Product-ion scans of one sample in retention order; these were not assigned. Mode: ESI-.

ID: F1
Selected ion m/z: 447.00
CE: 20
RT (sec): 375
282.9719 -- 275, 302.9530 -- 557, 315.0357 -- 302, 320.9917 -- 483, 323.0394 -- 1000, 336.9931 -- 315
342.9472 -- 429, 346.9566 -- 624, 356.9000 -- 309, 366.9419 -- 872, 382.9466 -- 289, 386.9515 -- 617
406.9303 -- 872, 426.9186 -- 423

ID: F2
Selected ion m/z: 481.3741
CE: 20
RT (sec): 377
283.2820 -- 344, 284.2694 -- 1000, 297.1667 -- 65, 301.2052 -- 111, 315.0544 -- 69, 316.9688 -- 92
336.9756 -- 155, 356.9567 -- 115, 360.9805 -- 157, 380.9380 -- 131, 400.9560 -- 134, 420.8868 -- 161
440.8990 -- 230, 460.8843 -- 177

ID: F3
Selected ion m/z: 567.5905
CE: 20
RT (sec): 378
283.2470 -- 419, 304.0500 -- 135, 316.0125 -- 155, 343.9920 -- 142, 388.0250 -- 116, 397.9000 -- 129
403.0520 -- 761, 404.0786 -- 1000, 404.4214 -- 142, 483.8800 -- 116, 484.8950 -- 232, 487.9462 -- 123
507.8333 -- 110, 508.1615 -- 142

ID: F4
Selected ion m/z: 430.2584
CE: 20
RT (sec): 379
152.9955 -- 318, 172.1059 -- 145, 193.0057 -- 236, 240.1077 -- 182, 285.9000 -- 191, 311.8750 -- 109
321.9937 -- 291, 340.9562 -- 127, 341.9813 -- 127, 344.9636 -- 164, 369.9625 -- 145, 389.9453 -- 364
391.0050 -- 327, 412.7672 -- 1000

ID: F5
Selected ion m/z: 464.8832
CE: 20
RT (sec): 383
301.0259 -- 1000, 318.9549 -- 314, 320.9905 -- 484, 322.9474 -- 268, 338.9375 -- 222, 341.0410 -- 569
357.0311 -- 320, 360.9170 -- 262, 364.9467 -- 543, 379.0192 -- 255, 384.9279 -- 785, 404.9583 -- 647
424.9080 -- 497, 444.9472 -- 765

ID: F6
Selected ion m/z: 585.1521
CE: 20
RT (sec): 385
340.9466 -- 632, 347.0520 -- 402, 354.9676 -- 701, 362.9625 -- 448, 373.0205 -- 460, 380.9604 -- 506
400.9243 -- 747, 444.8588 -- 494, 452.9000 -- 448, 456.9125 -- 414, 504.8917 -- 437, 524.9200 -- 552
544.8386 -- 586, 564.9247 -- 1000

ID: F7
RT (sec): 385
480.2795 -- 1000, 498.5000 -- 45, 508.5000 -- 39, 568.8571 -- 45

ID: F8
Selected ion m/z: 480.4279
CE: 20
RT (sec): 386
283.2480 -- 1000, 283.8605 -- 51

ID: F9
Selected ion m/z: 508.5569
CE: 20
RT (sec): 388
283.2448 -- 1000, 304.9386 -- 156, 306.9464 -- 115, 324.9320 -- 189, 341.0036 -- 115, 345.0000 -- 128
346.9625 -- 111, 364.9691 -- 218, 381.0500 -- 132, 408.8656 -- 115, 428.9250 -- 185, 449.0500 -- 115
488.8972 -- 457, 490.7435 -- 156

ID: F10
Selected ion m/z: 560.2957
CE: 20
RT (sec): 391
243.0756 -- 549, 263.0350 -- 683, 282.9500 -- 712, 302.9990 -- 747, 322.9579 -- 394, 327.0383 -- 486
336.0160 -- 655, 356.0500 -- 1000, 375.9447 -- 486, 439.9769 -- 549, 479.8933 -- 465, 480.9463 -- 493
519.9131 -- 486, 539.9427 -- 577

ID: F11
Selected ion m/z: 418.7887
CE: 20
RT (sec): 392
172.1292 -- 430, 200.1647 -- 608, 255.0154 -- 456, 294.9974 -- 263, 310.9802 -- 263, 314.9481 -- 645
318.9752 -- 544, 330.9596 -- 248, 333.0092 -- 400, 339.0153 -- 478, 354.9562 -- 248, 358.9655 -- 782
378.9074 -- 1000, 398.9352 -- 785

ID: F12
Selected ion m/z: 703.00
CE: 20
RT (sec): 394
458.9753 -- 768, 478.9364 -- 660, 498.8994 -- 871, 518.9150 -- 1000, 538.9395 -- 747, 542.8992 -- 714
578.9568 -- 581, 582.8759 -- 693, 598.9239 -- 510, 602.8631 -- 515, 622.9423 -- 735, 642.9382 -- 676
662.9131 -- 963, 682.8732 -- 983

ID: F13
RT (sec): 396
480.8261 -- 474, 489.5000 -- 105, 568.7872 -- 1000, 955.0000 -- 474

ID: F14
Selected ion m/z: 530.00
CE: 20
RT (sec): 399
306.0000 -- 455, 316.0250 -- 573, 320.1000 -- 409, 325.9393 -- 455, 356.0688 -- 482, 365.9932 -- 527
385.9640 -- 509, 405.9304 -- 436, 429.8850 -- 709, 449.9080 -- 1000, 468.1664 -- 446, 469.9787 -- 527
489.8769 -- 764, 509.9420 -- 900

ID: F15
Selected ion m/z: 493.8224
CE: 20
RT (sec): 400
237.0049 -- 465, 308.9800 -- 316, 309.9020 -- 482, 329.9109 -- 596, 350.0000 -- 535, 365.9479 -- 544
369.9893 -- 324, 373.9939 -- 588, 393.9250 -- 421, 408.1000 -- 736, 413.9026 -- 807, 433.9071 -- 526
453.9170 -- 1000, 473.8938 -- 816

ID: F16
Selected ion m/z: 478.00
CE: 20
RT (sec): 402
176.0158 -- 382, 281.2333 -- 517, 314.0238 -- 517, 333.9443 -- 685, 337.9540 -- 506, 357.9412 -- 461
370.0266 -- 786, 390.0000 -- 506, 417.9487 -- 742, 437.9719 -- 1000, 457.9206 -- 730, 458.2600 -- 393
459.6976 -- 404, 459.8971 -- 393

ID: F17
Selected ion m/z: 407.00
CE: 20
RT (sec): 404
274.9000 -- 313, 282.9971 -- 217, 292.8816 -- 396, 298.9935 -- 576, 303.0322 -- 382, 306.9970 -- 355
310.9178 -- 396, 319.3333 -- 341, 326.9680 -- 493, 338.9929 -- 290, 342.9379 -- 295, 346.9471 -- 682
366.9648 -- 1000, 386.9548 -- 641

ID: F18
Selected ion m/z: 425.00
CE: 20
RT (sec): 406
280.9889 -- 220, 300.9982 -- 468, 305.0119 -- 198, 314.9530 -- 284, 316.9537 -- 185, 319.0058 -- 333
320.9918 -- 314, 324.9492 -- 383, 340.9583 -- 157, 344.9591 -- 422, 352.8241 -- 143, 364.9618 -- 1000
384.9453 -- 912, 404.9341 -- 766

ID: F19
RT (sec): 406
406.2857 -- 375, 444.0000 -- 1000, 480.5000 -- 500

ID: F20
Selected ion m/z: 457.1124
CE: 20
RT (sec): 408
205.1125 -- 407, 288.9967 -- 352, 304.9154 -- 374, 308.9967 -- 703, 311.1550 -- 396, 312.9470 -- 451
314.9625 -- 484, 350.9535 -- 528, 369.0360 -- 781, 376.9292 -- 725, 396.9051 -- 583, 408.9846 -- 418
416.9203 -- 792, 436.9455 -- 1000

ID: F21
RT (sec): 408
480.0000 -- 1000, 489.5000 -- 111, 536.1000 -- 1000, 761.2500 -- 444, 840.0000 -- 667

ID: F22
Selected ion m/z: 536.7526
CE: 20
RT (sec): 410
313.2265 -- 287, 329.0133 -- 233, 352.9904 -- 547, 356.9500 -- 300, 369.0040 -- 260, 372.9403 -- 753
391.0029 -- 253, 392.9454 -- 646, 412.9098 -- 1000, 416.9189 -- 340, 436.9106 -- 473, 476.8780 -- 473
496.9481 -- 300, 516.8945 -- 666

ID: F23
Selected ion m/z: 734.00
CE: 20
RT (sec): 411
298.2556 -- 841, 335.0000 -- 783, 346.0500 -- 681, 401.9700 -- 464, 466.0078 -- 478, 503.9053 -- 493
527.8840 -- 507, 529.9131 -- 478, 553.8912 -- 754, 573.8531 -- 710, 593.9929 -- 885, 613.8560 -- 1000
693.9500 -- 942, 713.8900 -- 826

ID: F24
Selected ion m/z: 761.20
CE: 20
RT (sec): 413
404.9656 -- 1000, 410.2549 -- 683, 468.8750 -- 617, 488.8564 -- 817, 508.8860 -- 683, 514.9064 -- 650
516.9158 -- 817, 536.8571 -- 851, 556.8403 -- 851, 576.8857 -- 633, 580.9500 -- 800, 596.9565 -- 683
680.8868 -- 1000, 740.8750 -- 683

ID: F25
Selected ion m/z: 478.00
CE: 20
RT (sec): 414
163.1357 -- 151, 172.1500 -- 176, 209.0984 -- 1000, 210.0900 -- 976, 221.0169 -- 358, 284.1000 -- 139
314.1196 -- 188, 315.0571 -- 618, 353.9960 -- 151, 371.9955 -- 224, 377.9833 -- 212, 437.9553 -- 291
457.9573 -- 327, 459.9389 -- 133

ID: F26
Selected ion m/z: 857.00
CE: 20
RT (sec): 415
397.0420 -- 423, 453.8638 -- 577, 456.8154 -- 519, 504.8500 -- 577, 524.8357 -- 404, 528.9044 -- 673
530.0250 -- 462, 609.0125 -- 462, 612.8384 -- 404, 616.8727 -- 711, 636.9200 -- 404, 670.8885 -- 423
688.9250 -- 615, 712.9148 -- 1000

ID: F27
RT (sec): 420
404.5000 -- 267, 489.7500 -- 1000, 689.0909 -- 533

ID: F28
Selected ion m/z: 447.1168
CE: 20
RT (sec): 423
282.9986 -- 409, 302.9861 -- 488, 317.0750 -- 213, 319.0382 -- 252, 322.9643 -- 1000, 342.9398 -- 228
346.9319 -- 520, 351.0125 -- 236, 359.0175 -- 520, 362.9985 -- 394, 366.9401 -- 646, 386.9427 -- 276
401.1123 -- 512, 406.9244 -- 772

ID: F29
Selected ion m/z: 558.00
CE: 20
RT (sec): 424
304.1420 -- 500, 325.0615 -- 500, 325.9833 -- 591, 344.9625 -- 909, 345.9357 -- 477, 347.9813 -- 546
352.0000 -- 614, 373.9420 -- 1000, 394.0000 -- 455, 431.8960 -- 955, 449.9905 -- 932, 473.1125 -- 546
497.9714 -- 546, 537.9193 -- 909

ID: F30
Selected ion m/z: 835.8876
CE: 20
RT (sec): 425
303.2389 -- 257, 329.2941 -- 486, 363.0250 -- 257, 419.2000 -- 1000, 437.1500 -- 329, 548.9193 -- 371
611.9000 -- 343, 649.8750 -- 300, 651.8786 -- 314, 671.9500 -- 300, 689.9000 -- 343, 711.9000 -- 314
749.4454 -- 257, 815.8182 -- 271

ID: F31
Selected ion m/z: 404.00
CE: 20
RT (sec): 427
172.0809 -- 196, 230.9962 -- 304, 279.9250 -- 98, 298.0875 -- 78, 301.9125 -- 78, 303.9591 -- 196
319.9219 -- 245, 323.9900 -- 520, 324.3833 -- 196, 343.9572 -- 1000, 358.1500 -- 216, 363.9231 -- 539
383.9240 -- 157, 384.0778 -- 177

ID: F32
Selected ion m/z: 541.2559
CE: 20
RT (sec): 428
336.9757 -- 431, 352.9948 -- 381, 356.9482 -- 816, 376.9489 -- 544, 396.9500 -- 798, 416.9530 -- 843
420.9382 -- 386, 434.9010 -- 404, 436.9861 -- 367, 440.9366 -- 622, 460.9240 -- 407, 480.9050 -- 730
500.9226 -- 507, 520.9247 -- 1000

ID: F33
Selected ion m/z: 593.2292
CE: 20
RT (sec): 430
340.9937 -- 375, 349.0431 -- 510, 368.9455 -- 423, 404.9290 -- 317, 408.9500 -- 577, 426.9414 -- 375
428.8673 -- 510, 448.9019 -- 385, 472.8500 -- 346, 484.8625 -- 442, 492.8828 -- 529, 532.9154 -- 673
552.8826 -- 1000, 572.9303 -- 990

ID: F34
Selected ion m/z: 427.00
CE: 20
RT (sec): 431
299.0192 -- 189, 301.0767 -- 189, 303.0858 -- 437, 306.9902 -- 197, 318.9978 -- 168, 320.9583 -- 240
322.9681 -- 454, 342.9607 -- 189, 346.9363 -- 580, 358.9788 -- 244, 362.9450 -- 202, 366.9951 -- 677
386.9159 -- 874, 406.9361 -- 1000

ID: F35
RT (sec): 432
439.0000 -- 1000, 456.1143 -- 722

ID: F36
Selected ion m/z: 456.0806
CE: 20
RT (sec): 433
312.0352 -- 882, 329.9756 -- 558, 335.9977 -- 452, 347.9767 -- 293, 349.9340 -- 287, 351.9634 -- 484
356.0252 -- 707, 367.9526 -- 255, 375.9887 -- 957, 394.0069 -- 351, 395.9457 -- 979, 410.2575 -- 298
415.9344 -- 718, 435.9428 -- 1000

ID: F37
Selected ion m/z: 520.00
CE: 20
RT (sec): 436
320.0346 -- 359, 330.0500 -- 308, 336.0114 -- 359, 349.9857 -- 269, 360.0887 -- 897, 411.9875 -- 282
415.9037 -- 295, 439.9000 -- 436, 463.1844 -- 372, 464.1853 -- 308, 474.1922 -- 359, 479.9355 -- 487
499.9306 -- 423, 502.1353 -- 1000

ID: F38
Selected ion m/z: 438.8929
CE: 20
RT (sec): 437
312.9976 -- 231, 315.0026 -- 385, 318.9724 -- 217, 330.9875 -- 236, 333.0990 -- 286, 334.9964 -- 462
338.9890 -- 321, 352.8980 -- 329, 354.9780 -- 437, 358.9515 -- 912, 374.8344 -- 390, 378.9326 -- 978
398.9294 -- 1000, 418.9536 -- 892

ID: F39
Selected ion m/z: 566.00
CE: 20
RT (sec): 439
333.0625 -- 566, 359.9857 -- 849, 361.9237 -- 1000, 377.9441 -- 358, 379.9292 -- 453, 401.9445 -- 792
406.0091 -- 472, 421.9037 -- 358, 425.9038 -- 415, 441.8786 -- 453, 445.9050 -- 377, 465.8660 -- 415
505.9118 -- 453, 545.8976 -- 811

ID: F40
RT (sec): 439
417.4000 -- 222, 426.7778 -- 259, 487.8750 -- 1000, 497.2353 -- 259

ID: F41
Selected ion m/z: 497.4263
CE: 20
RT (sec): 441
303.0423 -- 324, 309.0250 -- 296, 313.0179 -- 535, 332.9901 -- 1000, 352.9870 -- 549, 353.9143 -- 324
366.9022 -- 310, 375.9000 -- 338, 376.9917 -- 310, 396.9865 -- 465, 416.9333 -- 310, 456.9281 -- 605
476.8632 -- 366, 477.0290 -- 310

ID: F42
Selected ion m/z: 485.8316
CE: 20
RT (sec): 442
301.9783 -- 319, 303.1446 -- 361, 338.0147 -- 337, 342.0271 -- 444, 353.8879 -- 314, 361.9398 -- 355
366.0333 -- 503, 382.0531 -- 432, 385.9350 -- 402, 388.9529 -- 319, 406.0113 -- 592, 418.1486 -- 349
425.9189 -- 1000, 465.9081 -- 775

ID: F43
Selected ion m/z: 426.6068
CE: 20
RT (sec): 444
224.9895 -- 171, 298.9929 -- 210, 303.0342 -- 193, 304.9514 -- 381, 323.0468 -- 287, 327.0632 -- 293
338.9519 -- 503, 340.8974 -- 282, 342.9632 -- 293, 346.9936 -- 1000, 366.9557 -- 398, 383.0714 -- 193
386.9528 -- 436, 406.9135 -- 862

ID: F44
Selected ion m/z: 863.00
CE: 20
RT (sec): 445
322.8789 -- 833, 346.9879 -- 778, 370.9100 -- 972, 402.9500 -- 667, 416.8933 -- 722, 446.9816 -- 667
464.8500 -- 750, 486.8250 -- 694, 570.9833 -- 972, 638.8350 -- 750, 658.8947 -- 861, 698.9042 -- 972
722.8146 -- 1000, 742.8761 -- 778

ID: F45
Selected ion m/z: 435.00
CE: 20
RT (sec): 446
306.9323 -- 236, 308.9885 -- 271, 310.9547 -- 537, 315.0018 -- 301, 327.0000 -- 467, 328.8957 -- 227
330.9483 -- 301, 334.9867 -- 459, 347.0547 -- 310, 350.9517 -- 314, 354.9278 -- 795, 374.9159 -- 930
394.9135 -- 1000, 414.9388 -- 991

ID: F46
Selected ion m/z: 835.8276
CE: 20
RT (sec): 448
302.9500 -- 1000, 335.8438 -- 769, 349.0000 -- 410, 354.8917 -- 333, 379.9417 -- 333, 402.9941 -- 359
452.8833 -- 359, 518.7550 -- 410, 528.8559 -- 359, 562.9688 -- 769, 587.8875 -- 564, 735.8269 -- 333
755.8846 -- 359, 775.8692 -- 590

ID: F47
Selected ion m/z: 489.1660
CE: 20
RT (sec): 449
304.9567 -- 267, 321.0079 -- 326, 325.0236 -- 446, 342.9532 -- 233, 344.9781 -- 407, 364.9711 -- 647
369.0041 -- 496, 384.9236 -- 318, 388.9745 -- 438, 404.8936 -- 221, 408.9043 -- 969, 428.8994 -- 717
448.8778 -- 659, 468.9017 -- 1000

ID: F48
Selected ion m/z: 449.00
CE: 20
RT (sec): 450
280.9375 -- 287, 305.0224 -- 780, 321.0016 -- 287, 324.9966 -- 737, 335.0025 -- 287, 342.9884 -- 282
344.9661 -- 292, 348.9596 -- 526, 360.9157 -- 301, 368.9774 -- 842, 388.9625 -- 722, 408.9221 -- 1000
412.7901 -- 459, 428.8975 -- 971

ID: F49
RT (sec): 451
470.7143 -- 375, 489.2353 -- 875, 496.7143 -- 375, 560.0000 -- 1000

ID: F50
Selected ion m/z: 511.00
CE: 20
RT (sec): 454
306.9940 -- 864, 319.0025 -- 523, 326.9920 -- 819, 343.0020 -- 461, 346.9914 -- 889, 366.9519 -- 687
384.9478 -- 399, 386.9518 -- 490, 388.8964 -- 407, 410.9044 -- 675, 430.8954 -- 741, 450.9005 -- 1000
470.9031 -- 802, 490.9193 -- 922

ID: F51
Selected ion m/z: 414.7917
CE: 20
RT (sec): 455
230.9700 -- 205, 251.0181 -- 290, 270.9942 -- 226, 290.9614 -- 218, 307.0254 -- 310, 310.9990 -- 451
314.9493 -- 431, 327.0264 -- 261, 329.0080 -- 338, 334.9906 -- 926, 354.9571 -- 584, 374.9362 -- 615
394.9265 -- 1000, 396.8396 -- 325

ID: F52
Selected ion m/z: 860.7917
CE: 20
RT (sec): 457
318.9250 -- 308, 364.9821 -- 442, 390.9059 -- 308, 470.9500 -- 404, 508.9125 -- 423, 519.1000 -- 519
556.9382 -- 1000, 580.8000 -- 577, 584.9313 -- 269, 596.9448 -- 654, 610.9375 -- 308, 640.8500 -- 404
656.8773 -- 769, 696.8941 -- 269

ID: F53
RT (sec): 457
413.2000 -- 1000, 464.2857 -- 750, 587.2000 -- 1000

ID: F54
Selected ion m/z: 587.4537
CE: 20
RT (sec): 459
357.1968 -- 59, 387.0825 -- 1000, 388.0826 -- 102, 551.1807 -- 179

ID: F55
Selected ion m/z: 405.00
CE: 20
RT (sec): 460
172.1073 -- 354, 186.1213 -- 438, 241.0283 -- 376, 255.0090 -- 310, 260.9929 -- 283, 280.9655 -- 456
301.0500 -- 199, 304.9815 -- 212, 316.9740 -- 425, 324.9696 -- 836, 344.9750 -- 588, 364.9490 -- 456
384.9557 -- 1000, 387.2392 -- 274

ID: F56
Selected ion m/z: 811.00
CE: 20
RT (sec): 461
370.8611 -- 448, 440.9750 -- 414, 450.9318 -- 362, 476.8625 -- 431, 511.8357 -- 414, 524.9577 -- 448
566.9713 -- 655, 584.8265 -- 379, 586.8600 -- 345, 606.8414 -- 483, 626.9313 -- 328, 653.0000 -- 466
710.8350 -- 379, 770.8431 -- 1000

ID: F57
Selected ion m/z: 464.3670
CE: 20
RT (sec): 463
187.0181 -- 1000, 207.0478 -- 566, 209.1154 -- 167, 300.9694 -- 346, 317.9833 -- 232, 320.9928 -- 346
340.9957 -- 316, 360.9978 -- 202, 364.9329 -- 197, 384.9400 -- 167, 400.9031 -- 180, 404.9433 -- 228
424.8961 -- 307, 444.9478 -- 500

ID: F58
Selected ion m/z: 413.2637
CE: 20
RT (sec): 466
112.9600 -- 137, 203.0500 -- 107, 230.8857 -- 125, 268.9931 -- 167, 288.9913 -- 179, 308.9413 -- 155
313.0022 -- 220, 326.9923 -- 119, 333.0000 -- 185, 345.0154 -- 280, 352.9222 -- 1000, 372.9092 -- 435
392.9735 -- 554, 394.8636 -- 113

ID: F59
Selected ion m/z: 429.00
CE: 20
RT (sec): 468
284.9636 -- 204, 302.9400 -- 351, 304.9910 -- 592, 309.0000 -- 269, 320.9794 -- 200, 322.9984 -- 323
324.9406 -- 274, 328.9490 -- 453, 340.9397 -- 265, 344.9613 -- 510, 348.9636 -- 372, 368.9110 -- 1000
388.9196 -- 641, 408.8958 -- 796

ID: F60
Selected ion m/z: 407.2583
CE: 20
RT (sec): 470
187.0500 -- 202, 255.1111 -- 169, 274.9147 -- 258, 283.0026 -- 416, 292.8544 -- 275, 300.9856 -- 197
306.9816 -- 399, 321.0428 -- 202, 326.9600 -- 427, 339.0921 -- 281, 346.9829 -- 826, 366.9600 -- 1000
386.9153 -- 955, 407.2525 -- 528

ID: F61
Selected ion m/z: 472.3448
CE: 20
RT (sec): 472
324.0000 -- 236, 328.9227 -- 1000, 349.0077 -- 371, 368.9088 -- 427, 372.9904 -- 461, 383.9667 -- 405
385.0737 -- 292, 389.0000 -- 315, 391.9167 -- 315, 392.9368 -- 461, 412.9362 -- 270, 431.9650 -- 213
432.8731 -- 674, 452.9196 -- 640

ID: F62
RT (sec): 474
412.6000 -- 375, 427.6364 -- 312, 445.6667 -- 1000, 724.3636 -- 312

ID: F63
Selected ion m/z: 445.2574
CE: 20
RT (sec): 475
261.0555 -- 224, 280.9305 -- 274, 301.0122 -- 901, 316.9382 -- 199, 321.0076 -- 522, 325.0354 -- 254
341.0038 -- 408, 344.9550 -- 324, 356.9185 -- 334, 360.9886 -- 259, 364.9448 -- 1000, 384.9843 -- 891
404.9180 -- 801, 424.9264 -- 592

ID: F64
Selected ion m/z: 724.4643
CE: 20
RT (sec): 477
284.2607 -- 539, 325.0782 -- 539, 341.0088 -- 923, 430.8846 -- 584, 448.9562 -- 785, 452.9597 -- 600
480.8931 -- 584, 501.0000 -- 785, 540.9543 -- 1000, 560.9140 -- 646, 580.8414 -- 523, 598.9500 -- 769
604.8707 -- 508, 704.8882 -- 646

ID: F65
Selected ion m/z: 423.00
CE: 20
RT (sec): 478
239.1286 -- 100, 278.9500 -- 367, 298.9713 -- 1000, 303.0026 -- 263, 316.9680 -- 239, 318.9846 -- 327
323.0423 -- 187, 334.9593 -- 155, 336.9565 -- 104, 343.0013 -- 275, 359.0463 -- 287, 362.9470 -- 370
382.9262 -- 566, 402.9365 -- 606

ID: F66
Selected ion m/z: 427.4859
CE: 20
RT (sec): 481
171.0349 -- 593, 303.0210 -- 395, 307.0052 -- 274, 319.9854 -- 287, 326.9909 -- 529, 328.0404 -- 427
339.9114 -- 268, 344.0031 -- 299, 347.9743 -- 478, 366.9849 -- 573, 367.9582 -- 382, 387.9519 -- 306
406.9389 -- 580, 407.9360 -- 1000

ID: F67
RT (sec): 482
402.6000 -- 600, 406.7143 -- 300, 446.6000 -- 600, 452.4286 -- 1000, 489.2353 -- 700, 738.0000 -- 1000

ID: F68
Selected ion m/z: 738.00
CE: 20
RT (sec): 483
292.9500 -- 656, 338.0750 -- 500, 377.0050 -- 500, 400.0000 -- 468, 413.9583 -- 468, 419.0167 -- 437
427.8700 -- 468, 461.9000 -- 562, 467.9409 -- 625, 505.8654 -- 593, 521.9200 -- 750, 553.8600 -- 500
577.8889 -- 468, 697.9000 -- 1000

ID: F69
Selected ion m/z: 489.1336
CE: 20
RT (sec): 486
300.9963 -- 394, 305.0174 -- 412, 324.9614 -- 340, 340.9700 -- 299, 344.9931 -- 425, 349.0022 -- 281
364.9782 -- 452, 368.9705 -- 398, 388.9425 -- 552, 402.9825 -- 267, 408.9284 -- 651, 428.9363 -- 783
448.9077 -- 729, 468.9232 -- 1000

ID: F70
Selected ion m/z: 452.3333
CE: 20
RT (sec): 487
307.0898 -- 336, 308.0000 -- 327, 309.0222 -- 514, 329.1909 -- 411, 346.9218 -- 551, 348.9635 -- 421
371.9844 -- 607, 391.9316 -- 411, 392.9941 -- 448, 406.2183 -- 598, 412.9119 -- 448, 431.9696 -- 897
433.0083 -- 421, 434.7663 -- 1000

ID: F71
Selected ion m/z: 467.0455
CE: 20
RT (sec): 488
303.0264 -- 500, 316.9616 -- 388, 318.9960 -- 370, 323.0237 -- 1000, 331.1000 -- 370, 335.0278 -- 394
340.9521 -- 547, 342.9902 -- 559, 346.9561 -- 441, 366.9538 -- 623, 386.9440 -- 359, 406.9151 -- 882
426.9327 -- 747, 446.9268 -- 906

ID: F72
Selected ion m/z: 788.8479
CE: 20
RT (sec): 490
283.2476 -- 341, 390.9906 -- 301, 419.1840 -- 608, 437.1668 -- 1000, 441.0250 -- 358, 544.9361 -- 284
583.1334 -- 290, 622.9667 -- 284, 624.9200 -- 426, 644.9000 -- 364, 688.8708 -- 312, 701.3729 -- 489
708.8641 -- 358, 788.8486 -- 835

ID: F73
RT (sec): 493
417.2500 -- 1000, 491.6364 -- 625, 514.2857 -- 375, 723.6000 -- 1000

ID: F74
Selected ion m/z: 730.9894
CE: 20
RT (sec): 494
358.9914 -- 438, 383.0136 -- 562, 398.9371 -- 538, 402.9457 -- 588, 414.8852 -- 625, 418.9806 -- 513
462.9500 -- 550, 486.9459 -- 750, 526.8666 -- 1000, 546.8976 -- 500, 564.8383 -- 513, 610.8793 -- 763
690.8582 -- 725, 710.7916 -- 800

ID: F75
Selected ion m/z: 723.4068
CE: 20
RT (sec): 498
315.0500 -- 700, 323.0808 -- 333, 336.9750 -- 267, 382.9875 -- 300, 414.8559 -- 467, 430.9300 -- 1000
452.8600 -- 567, 478.8528 -- 933, 514.8500 -- 500, 516.9548 -- 500, 518.8786 -- 767, 538.8417 -- 833
622.8790 -- 300, 705.4000 -- 400

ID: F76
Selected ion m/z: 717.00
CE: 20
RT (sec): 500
360.9500 -- 630, 443.0096 -- 493, 444.8889 -- 658, 466.9635 -- 712, 472.9677 -- 781, 512.8583 -- 698
524.9750 -- 507, 532.8402 -- 1000, 548.8826 -- 466, 556.8500 -- 507, 596.8542 -- 480, 636.8473 -- 822
676.8538 -- 945, 696.8546 -- 575

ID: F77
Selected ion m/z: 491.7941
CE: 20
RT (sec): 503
192.9888 -- 681, 213.0385 -- 434, 215.0071 -- 1000, 308.0038 -- 456, 318.9778 -- 483, 343.9500 -- 384
347.9727 -- 500, 367.9568 -- 428, 371.9914 -- 379, 387.9333 -- 373, 411.9069 -- 577, 431.9065 -- 918
451.9131 -- 852, 471.9321 -- 890

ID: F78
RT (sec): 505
560.0000 -- 600, 611.2500 -- 1000

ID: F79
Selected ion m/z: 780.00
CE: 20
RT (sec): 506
316.9857 -- 522, 417.0052 -- 674, 531.8000 -- 652, 550.9227 -- 957, 555.8571 -- 826, 579.9370 -- 652
595.8923 -- 717, 615.9193 -- 543, 621.9286 -- 543, 635.9286 -- 565, 699.8567 -- 609, 719.9227 -- 804
739.8889 -- 891, 759.9318 -- 1000

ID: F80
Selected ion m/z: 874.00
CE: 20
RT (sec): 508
365.9500 -- 655, 491.0091 -- 509, 500.9500 -- 491, 597.9800 -- 400, 608.0500 -- 436, 630.8750 -- 436
669.8300 -- 436, 673.9250 -- 436, 693.8000 -- 418, 773.8778 -- 509, 813.8217 -- 636, 833.8500 -- 491
853.8455 -- 1000, 855.9000 -- 436

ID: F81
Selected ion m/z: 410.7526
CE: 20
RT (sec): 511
266.9632 -- 227, 284.9443 -- 215, 286.9167 -- 165, 303.0402 -- 182, 304.9671 -- 306, 306.9619 -- 331
310.9682 -- 240, 323.0013 -- 368, 326.9585 -- 426, 330.9765 -- 252, 343.0176 -- 198, 350.9781 -- 859
370.9477 -- 818, 390.9609 -- 1000

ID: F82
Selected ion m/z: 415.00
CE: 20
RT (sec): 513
244.9667 -- 129, 250.9988 -- 374, 271.0125 -- 174, 290.9689 -- 177, 306.9727 -- 296, 310.9794 -- 504
326.9843 -- 272, 331.0136 -- 242, 334.9944 -- 629, 346.9477 -- 170, 354.9189 -- 1000, 374.9160 -- 752
387.0250 -- 163, 394.9711 -- 769

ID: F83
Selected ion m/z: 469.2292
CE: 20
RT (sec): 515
304.9800 -- 1000, 306.9500 -- 236, 316.9478 -- 202, 325.0024 -- 451, 328.9500 -- 266, 342.9385 -- 275
344.9654 -- 434, 364.9529 -- 172, 368.9476 -- 318, 382.9039 -- 172, 388.9212 -- 292, 408.9705 -- 562
428.8689 -- 511, 448.9029 -- 412

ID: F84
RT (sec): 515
406.9091 -- 800, 430.5714 -- 1000

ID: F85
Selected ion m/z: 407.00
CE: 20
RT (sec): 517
292.9104 -- 264, 303.0267 -- 503, 306.9860 -- 409, 319.0063 -- 421, 320.9700 -- 226, 323.0086 -- 214
324.9478 -- 195, 327.0056 -- 528, 338.9907 -- 264, 346.9721 -- 805, 361.0042 -- 195, 366.9472 -- 1000
386.9365 -- 610, 387.2274 -- 377

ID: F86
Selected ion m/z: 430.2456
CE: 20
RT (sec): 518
172.1222 -- 456, 173.0172 -- 350, 193.0326 -- 539, 213.0182 -- 250, 256.9453 -- 372, 305.9617 -- 633
309.9611 -- 306, 312.2988 -- 417, 326.0688 -- 372, 329.9627 -- 495, 369.9952 -- 900, 389.9511 -- 544
409.9344 -- 1000, 412.7500 -- 950

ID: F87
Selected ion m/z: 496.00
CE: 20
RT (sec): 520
193.0023 -- 681, 199.0348 -- 992, 218.9993 -- 845, 242.9857 -- 405, 323.2815 -- 474, 331.9909 -- 621
351.9410 -- 879, 371.9500 -- 595, 375.9729 -- 767, 395.9741 -- 474, 415.9472 -- 836, 435.9267 -- 862
455.9583 -- 819, 475.9192 -- 1000

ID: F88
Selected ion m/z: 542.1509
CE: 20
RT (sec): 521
242.9958 -- 797, 244.9802 -- 652, 264.9965 -- 732, 304.9733 -- 413, 332.0464 -- 500, 355.9807 -- 435
358.0193 -- 739, 376.0130 -- 507, 397.9769 -- 406, 417.9204 -- 587, 421.8987 -- 529, 481.8902 -- 725
501.8958 -- 789, 521.8645 -- 1000

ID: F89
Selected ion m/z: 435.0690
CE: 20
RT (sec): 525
263.1500 -- 170, 282.9250 -- 170, 307.0526 -- 506, 311.0449 -- 551, 314.9909 -- 222, 326.9789 -- 267
329.0238 -- 318, 330.9742 -- 449, 334.9948 -- 597, 351.0130 -- 188, 354.9810 -- 625, 374.9430 -- 796
394.9402 -- 1000, 414.9159 -- 1000

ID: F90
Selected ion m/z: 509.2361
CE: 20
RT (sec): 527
303.0407 -- 413, 304.9853 -- 452, 325.0221 -- 667, 342.9478 -- 461, 344.9614 -- 1000, 362.9300 -- 674
365.0534 -- 579, 388.9457 -- 754, 404.9766 -- 651, 408.9069 -- 548, 428.8938 -- 587, 448.9688 -- 468
468.9207 -- 706, 488.9725 -- 802

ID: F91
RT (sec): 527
416.6000 -- 1000

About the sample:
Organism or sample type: Mus musculus
MS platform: ABI Sciex 5500 QTrap
Sample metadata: method: precursor scan 283, negative mode, C18; material: embryonic eye lens; time: embryonic day 18.5; genotype: wild type; sample source: Eye lens tissue; chromatography: Reversed phase; Thermo Accucore C18 (100 x 4.6mm, 2um)
Project: Deficiency in glutathione peroxidase 4 (GPX4) results in abnormal lens development and newborn cataract
Repository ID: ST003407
